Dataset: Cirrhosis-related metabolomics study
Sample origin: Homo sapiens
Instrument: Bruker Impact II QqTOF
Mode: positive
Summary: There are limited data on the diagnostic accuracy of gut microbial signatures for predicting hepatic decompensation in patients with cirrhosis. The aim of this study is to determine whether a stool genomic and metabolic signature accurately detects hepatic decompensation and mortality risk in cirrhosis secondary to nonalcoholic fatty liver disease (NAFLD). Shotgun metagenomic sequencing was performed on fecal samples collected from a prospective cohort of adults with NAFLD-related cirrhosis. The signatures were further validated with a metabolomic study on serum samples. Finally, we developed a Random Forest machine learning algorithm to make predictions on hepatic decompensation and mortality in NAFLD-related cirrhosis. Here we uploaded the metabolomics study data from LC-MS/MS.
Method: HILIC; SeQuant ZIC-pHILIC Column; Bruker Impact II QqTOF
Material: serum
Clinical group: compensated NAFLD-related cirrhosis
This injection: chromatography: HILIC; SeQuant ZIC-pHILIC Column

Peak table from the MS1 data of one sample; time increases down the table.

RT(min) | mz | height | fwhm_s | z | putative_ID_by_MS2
10.35 | 717.060 | 7.8e3 | 21 | 1 |
10.35 | 658.066 | 7.7e3 | 18 | 1 |
10.35 | 606.063 | 7.5e3 | 18 | - |
10.35 | 709.071 | 7.2e3 | 21 | 1 |
10.35 | 662.060 | 5.4e3 | 21 | - |
10.35 | 604.066 | 5.4e3 | 15 | - |
10.35 | 603.066 | 5.1e3 | 15 | - |
10.35 | 499.058 | 4.4e3 | 18 | - |
10.35 | 656.071 | 4.4e3 | 18 | - |
10.35 | 792.570 | 4.0e3 | 18 | - |
10.35 | 794.567 | 3.9e3 | 15 | - |
10.35 | 219.097 | 3.6e3 | 9 | - |
10.35 | 793.569 | 3.6e3 | 15 | - |
10.35 | 795.566 | 3.5e3 | 15 | 1 |
10.35 | 179.041 | 3.4e3 | 15 | - |
10.35 | 489.226 | 3.2e3 | 27 | 3 |
10.35 | 664.057 | 3.2e3 | 18 | - |
10.35 | 177.044 | 3.1e3 | 15 | - |
10.35 | 552.062 | 3.1e3 | 15 | - |
10.35 | 446.054 | 2.8e3 | 18 | 1 |
10.40 | 130.109 | 1.6e5 | 15 | 1 | C4H12N5+
10.40 | 126.023 | 1.8e4 | 15 | - |
10.40 | 501.055 | 2.9e3 | 18 | - |
10.55 | 133.061 | 5.6e4 | 15 | 1 |
10.55 | 176.104 | 4.0e4 | 15 | 1 | Citrulline, C6H13N3O3 [M+H]+
10.55 | 159.077 | 3.1e4 | 15 | 1 |
10.55 | 87.055 | 7.8e3 | 15 | - |
10.55 | 116.035 | 3.6e3 | 18 | - |
10.60 | 148.061 | 1.8e5 | 12 | 1 | glutamic acid, C5H9NO4 [M+H]+
10.60 | 106.050 | 4.4e4 | 15 | 1 |
10.60 | 102.055 | 1.8e4 | 12 | - |
10.60 | 84.044 | 1.0e4 | 12 | - |
10.60 | 162.077 | 6.3e3 | 12 | - |
10.60 | 88.039 | 5.0e3 | 12 | - |
10.60 | 155.043 | 3.0e3 | 15 | - |
10.65 | 262.129 | 8.1e3 | 19 | 1 |
10.65 | 116.071 | 2.9e3 | 30 | - |
10.65 | 128.032 | 2.8e3 | 12 | - |
10.69 | 276.118 | 3.4e4 | 12 | - | C10H18N3O6+
10.69 | 280.138 | 2.1e4 | 19 | 1 | C11H22NO7+
